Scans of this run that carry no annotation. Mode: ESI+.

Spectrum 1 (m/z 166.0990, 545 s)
ProductMz = 125.079 124.086 81.071 148.084
Relative = 999 464 359 149

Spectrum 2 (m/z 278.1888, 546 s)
ProductMz = 278.189 105.076 155.087 232.121 215.175 191.095 195.913 196.065 209.111 178.098 215.252
Relative = 999 305 275 250 247 191 183 178 161 147 67

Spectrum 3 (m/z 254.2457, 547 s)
ProductMz = 254.247 97.063 211.093 213.236 213.107 194.156 235.157 212.232 105.084
Relative = 999 184 164 158 149 116 105 85 44

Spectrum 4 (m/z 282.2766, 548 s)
ProductMz = 282.276 280.274 116.095 240.275 139.141 265.249 264.160 266.213 264.241 209.127 121.100 221.234 170.127 215.070 170.171 241.109
Relative = 999 222 181 179 165 147 129 129 127 125 113 111 79 58 50 26

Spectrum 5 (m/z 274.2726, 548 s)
ProductMz = 274.276 232.152 226.076 188.092
Relative = 999 87 52 30

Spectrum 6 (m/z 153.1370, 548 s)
ProductMz = 153.138 107.050 97.100
Relative = 999 179 41

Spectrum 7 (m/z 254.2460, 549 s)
ProductMz = 212.235 150.057 214.212
Relative = 999 806 614

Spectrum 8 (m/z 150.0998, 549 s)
ProductMz = 150.101 124.965 109.077 133.075
Relative = 999 492 320 74

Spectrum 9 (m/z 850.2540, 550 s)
ProductMz = 371.104 355.068 807.997 299.060 429.093 372.094 285.020 445.118 342.021 223.073 299.096 343.000 356.068 850.245 167.071 281.055 267.000 430.095 507.114 446.111 283.054 447.110 199.144 268.991 815.201 208.033 297.084 236.957
Relative = 999 887 679 493 430 428 371 328 251 234 230 222 220 220 218 214 208 208 190 188 186 183 177 175 175 167 167 147

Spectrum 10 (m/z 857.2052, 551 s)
ProductMz = 857.208 855.195 855.352 371.101 361.046 735.468 855.625 356.070 550.959 509.328 265.022 358.067 444.380 761.557 373.085 647.302 300.063 301.058 854.843 621.416 855.059 812.441 298.961 657.769 842.545 786.464 855.471
Relative = 999 944 239 226 182 180 163 160 160 154 148 141 131 131 127 125 116 116 112 99 99 87 65 61 57 44 44

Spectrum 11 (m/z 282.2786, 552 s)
ProductMz = 282.276 125.134 240.262 227.081 97.099 183.133 155.104 209.078 226.217 216.006 242.949 142.957
Relative = 999 229 158 120 90 84 73 71 62 48 38 32

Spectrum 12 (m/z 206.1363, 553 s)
ProductMz = 206.137 165.113 164.118 188.126
Relative = 999 224 175 120

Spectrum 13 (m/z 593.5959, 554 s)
ProductMz = 310.310 593.602 311.312 309.322 327.332 509.286 591.403 312.307 393.255 355.076 571.286 339.345 553.486 157.085 547.386 371.077 433.304
Relative = 999 642 422 310 239 117 94 69 55 54 54 53 51 50 49 43 40

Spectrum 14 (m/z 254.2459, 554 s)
ProductMz = 254.246 212.238 182.154 96.090 100.044
Relative = 999 442 300 275 269

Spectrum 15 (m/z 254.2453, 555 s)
ProductMz = 254.246 212.210 211.220 195.207 210.122 199.105 217.152 185.050
Relative = 999 230 206 160 160 115 113 43

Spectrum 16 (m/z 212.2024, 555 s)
ProductMz = 212.204 151.143 170.189 195.136
Relative = 999 507 404 331

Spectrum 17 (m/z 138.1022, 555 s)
ProductMz = 138.102 79.019 116.965 83.094 95.063 119.071
Relative = 999 475 401 336 266 49

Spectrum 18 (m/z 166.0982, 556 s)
ProductMz = 166.096 125.073 124.080 139.120 147.095
Relative = 999 176 144 142 94

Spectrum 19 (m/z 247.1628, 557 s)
ProductMz = 124.090 207.125 124.116 229.068 189.125 201.114 110.098
Relative = 999 429 315 285 280 221 68

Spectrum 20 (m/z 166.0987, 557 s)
ProductMz = 166.100 125.082 124.090 126.062 149.099 122.101
Relative = 999 579 448 302 300 174

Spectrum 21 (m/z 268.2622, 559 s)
ProductMz = 252.072 192.125 243.186
Relative = 999 641 252

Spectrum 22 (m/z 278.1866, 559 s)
ProductMz = 278.189 149.020 201.048 254.075 239.124 190.078 239.019 105.069 215.132 202.069
Relative = 999 243 234 223 189 183 183 141 51 45

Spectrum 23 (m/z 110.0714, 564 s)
ProductMz = 110.071 109.074 110.054 109.095
Relative = 999 462 147 116

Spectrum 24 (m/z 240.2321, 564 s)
ProductMz = 149.131 200.124 125.131 181.191 221.180
Relative = 999 673 629 539 146

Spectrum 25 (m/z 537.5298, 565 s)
ProductMz = 537.532 282.276 283.280 365.158 489.814 281.048 299.303 471.769 511.289 497.374 472.788 535.433 494.984 423.229 498.883 284.281 499.343 265.750 469.964 496.171 496.553 265.029 267.028
Relative = 999 599 391 131 125 117 110 95 94 89 82 82 78 71 66 65 50 48 39 32 32 30 27

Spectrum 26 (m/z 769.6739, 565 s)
ProductMz = 769.674 228.997 197.012 179.002 232.997 519.377 213.006 194.996 197.971 164.980 179.998 435.284 390.255 205.022 200.985 229.999 323.382 176.982 449.289 768.173 740.734 308.118 576.480 279.084 218.883 766.045 742.647 451.529
Relative = 999 293 275 261 160 120 105 98 96 92 92 89 88 87 80 78 72 71 67 65 64 62 49 42 34 33 27 26

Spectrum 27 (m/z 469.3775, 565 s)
ProductMz = 469.380 190.903 415.698 412.254 412.657
Relative = 999 197 91 57 53

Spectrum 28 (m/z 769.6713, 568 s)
ProductMz = 769.663 179.002 198.982 263.101 450.314 180.975 249.085 166.984 449.278 178.957 766.807 197.011 451.267 229.003 214.977 767.177 195.000 165.982 518.379 164.985 389.255 285.106 709.159 723.315 303.124 101.058 526.689 767.806
Relative = 999 235 166 160 150 144 138 121 117 104 98 96 95 93 92 89 81 78 75 72 68 62 62 62 59 58 55 55

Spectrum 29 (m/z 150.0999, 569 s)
ProductMz = 150.101 109.076
Relative = 999 178

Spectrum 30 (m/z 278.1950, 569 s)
ProductMz = 233.130 255.072 105.074 215.182 259.181 102.873
Relative = 999 439 338 229 155 62

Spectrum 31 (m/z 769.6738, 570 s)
ProductMz = 769.672 178.994 194.993 164.991 213.991 213.002 261.179 181.983 450.308 231.004 768.019 727.858 198.970 178.959 230.004 714.497 199.000 497.183 180.993 766.708 767.040 197.016 768.157 435.280 602.493 281.106 749.606 624.649
Relative = 999 263 172 136 135 133 127 121 117 115 107 100 95 92 92 92 85 83 81 73 72 69 65 63 59 48 44 43

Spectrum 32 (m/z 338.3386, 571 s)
ProductMz = 338.342 321.314 296.325 123.120 299.196 336.087 336.125 197.187 142.121 124.037 304.237 282.274 268.269 303.307 167.159 274.251
Relative = 999 327 90 60 59 59 52 50 47 43 43 40 29 29 18 16

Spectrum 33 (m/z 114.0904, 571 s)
ProductMz = 114.092 113.081 114.331 113.107
Relative = 999 233 47 41

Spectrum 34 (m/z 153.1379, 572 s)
ProductMz = 153.139 112.085
Relative = 999 267

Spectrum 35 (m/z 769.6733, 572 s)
ProductMz = 769.679 180.985 210.989 178.993 180.000 164.985 198.027 195.997 198.963 213.018 281.067 567.125 231.001 767.800 228.998 249.077 669.541 494.311 519.379 266.975 250.987 435.279 604.680 436.282 686.535 687.859
Relative = 999 291 245 216 194 190 173 169 167 153 153 153 147 143 141 137 133 118 118 114 108 100 100 92 31 24

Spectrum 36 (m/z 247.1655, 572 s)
ProductMz = 124.088 80.947 205.056 146.095
Relative = 999 197 188 47

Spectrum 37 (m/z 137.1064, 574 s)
ProductMz = 137.106 123.065 79.025
Relative = 999 292 225

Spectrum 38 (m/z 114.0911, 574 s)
ProductMz = 114.091 83.048
Relative = 999 217

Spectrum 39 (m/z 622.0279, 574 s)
ProductMz = 622.027 413.977 540.011 509.302 187.942 620.407 269.934 620.009 254.921 311.948 455.982 229.927 328.962 227.929 370.978 528.111 338.329
Relative = 999 183 177 147 145 137 135 135 125 125 117 99 99 85 85 66 48

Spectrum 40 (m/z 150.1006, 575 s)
ProductMz = 150.103 122.073
Relative = 999 328

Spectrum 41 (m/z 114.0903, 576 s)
ProductMz = 114.091 113.068 114.138
Relative = 999 182 16

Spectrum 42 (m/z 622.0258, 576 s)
ProductMz = 622.028 540.009 415.985 246.924 248.914 245.087 339.302 581.010 540.966 475.985 246.995 620.471 285.932 477.962
Relative = 999 238 121 95 92 91 89 89 86 81 77 70 68 50

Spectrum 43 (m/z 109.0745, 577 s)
ProductMz = 109.074 98.509
Relative = 999 266

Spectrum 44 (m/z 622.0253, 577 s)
ProductMz = 622.024 571.025 144.103 393.977 206.977 413.964 129.127 290.920 539.988 558.018 287.909 359.916 292.919 181.956 266.922 331.967 477.985 393.944 499.975 554.570 559.506 274.936 311.943 541.000 619.438 338.361
Relative = 999 269 266 249 243 228 218 195 195 190 188 185 175 167 152 150 145 122 117 107 107 104 89 81 63 56

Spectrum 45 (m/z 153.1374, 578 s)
ProductMz = 153.137 152.115 152.079 153.111 153.080
Relative = 999 213 194 133 92

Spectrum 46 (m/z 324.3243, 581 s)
ProductMz = 324.326 111.124 244.120
Relative = 999 187 166

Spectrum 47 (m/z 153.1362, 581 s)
ProductMz = 153.138 98.074
Relative = 999 72

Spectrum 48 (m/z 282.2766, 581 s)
ProductMz = 282.280 97.100 170.191 190.112 241.271 111.118 190.990 240.263
Relative = 999 189 184 145 134 121 95 91

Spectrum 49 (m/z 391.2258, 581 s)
ProductMz = 283.152 177.086 297.078 195.179 389.308 283.114 279.168 284.153 302.159 207.098 359.209
Relative = 999 840 327 320 304 266 257 222 168 162 127

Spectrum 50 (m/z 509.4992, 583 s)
ProductMz = 254.247 282.293 509.503 469.353 271.274 282.269 310.283 465.435 283.282 311.874
Relative = 999 411 376 195 186 175 160 146 76 47

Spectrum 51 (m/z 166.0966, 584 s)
ProductMz = 124.085 148.086
Relative = 999 724

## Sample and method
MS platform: maXis
Run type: pooled QC
Method: C18 reverse phase, ESI positive, maXis
Dataset: Children Saliva
Accession: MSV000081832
